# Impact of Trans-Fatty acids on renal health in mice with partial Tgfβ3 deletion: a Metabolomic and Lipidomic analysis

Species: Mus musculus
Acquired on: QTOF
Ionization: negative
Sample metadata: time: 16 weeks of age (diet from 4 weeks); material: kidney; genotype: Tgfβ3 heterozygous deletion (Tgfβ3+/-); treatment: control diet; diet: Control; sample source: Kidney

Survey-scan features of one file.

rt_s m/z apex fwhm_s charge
1491 379.156 8.7e2 27 -
1492 398.885 1.5e3 286 -
1492 104.957 1.2e3 92 -
1492 510.981 1.0e3 61 -
1492 1074.929 9.1e2 134 -
1492 172.867 9.1e2 9 -
1492 217.952 9.0e2 63 -
1492 186.980 8.7e2 8 -
1492 976.945 8.6e2 16 -
1494 89.025 9.8e2 17 -
1494 96.939 9.2e2 11 -
1494 322.894 9.2e2 18 -
1494 219.951 8.9e2 17 -
1495 180.900 2.0e3 8 -
1495 104.996 1.1e3 94 -
1496 148.901 1.4e3 323 -
1496 233.931 1.0e3 22 -
1496 981.939 9.9e2 179 -
1498 174.997 1.1e3 39 -
1498 134.960 9.6e2 25 -
1498 240.063 9.0e2 19 -
1499 291.884 9.1e2 65 -
1500 94.920 1.2e3 58 -
1500 182.898 9.3e2 45 -
1501 236.929 1.2e3 8 -
1501 308.908 9.2e2 43 -
1502 306.917 1.6e3 155 -
1502 222.950 8.9e2 4 -
1502 97.932 8.9e2 8 -
1503 254.932 1.4e3 10 -
1503 93.035 1.0e3 18 -
1503 458.001 9.5e2 15 -
1504 172.868 1.0e3 15 -
1504 151.897 9.8e2 46 -
1505 134.987 8.7e2 10 -
1506 143.937 1.2e3 67 -
1507 180.914 1.4e3 10 -
1507 538.960 1.1e3 11 -
1507 163.979 9.7e2 7 -
1508 426.968 2.0e3 383 -
1508 57.951 1.5e3 409 -
1508 322.892 1.0e3 28 -
1508 424.911 8.9e2 122 -
1509 131.996 1.2e3 321 -
1509 228.964 8.9e2 42 -
1510 180.900 1.6e3 10 -
1510 462.971 1.0e3 55 -
1511 160.977 2.5e3 77 -
1511 188.947 1.5e3 145 -
1512 160.989 3.0e3 64 -
1512 330.898 1.4e3 267 -
1512 129.937 1.2e3 720 -
1512 203.943 9.7e2 10 -
1513 1012.928 1.1e3 221 -
1513 131.969 1.1e3 235 -
1513 290.936 1.0e3 42 -
1513 147.940 9.2e2 23 -
1514 116.986 1.7e3 94 -
1514 188.943 1.2e3 17 -
1514 186.980 9.8e2 17 -
1514 1080.928 9.0e2 134 -
1515 340.204 1.1e3 357 -
1517 806.974 1.2e3 155 -
1517 303.913 9.1e2 19 -
1518 260.917 8.6e2 15 -
1519 99.945 1.4e3 94 -
1519 129.867 1.2e3 130 -
1519 576.972 9.0e2 13 -
1519 488.970 8.8e2 9 -
1519 219.965 8.6e2 11 -
1521 324.886 1.0e3 25 -
1522 393.172 2.0e3 400 -
1522 308.980 8.5e2 7 -
1523 294.987 1.3e3 48 -
1524 254.929 1.0e3 19 -
1524 165.979 1.0e3 37 -
1524 139.006 9.2e2 28 -
1525 219.952 9.1e2 30 -
1526 170.871 1.1e3 10 -
1527 160.989 2.7e3 9 -
1527 373.954 1.1e3 11 -
1527 458.001 9.4e2 11 -
1527 1024.965 9.0e2 7 -
1527 299.934 8.9e2 13 -
1527 172.868 8.9e2 15 -
1529 610.973 1.0e3 202 -
1529 236.929 9.5e2 41 -
1529 263.868 8.8e2 22 -
1529 404.979 8.7e2 13 -
1529 379.156 8.6e2 14 -
1531 92.921 3.3e3 575 -
1531 146.961 2.2e3 8 -
1531 924.940 1.4e3 704 -
1531 626.969 9.4e2 64 -
1532 238.933 8.6e2 44 -
1533 756.958 8.9e2 82 -
1534 250.145 1.2e3 456 -
1534 322.888 1.1e3 10 -
1534 375.843 1.1e3 217 -
1535 180.907 1.6e3 11 -
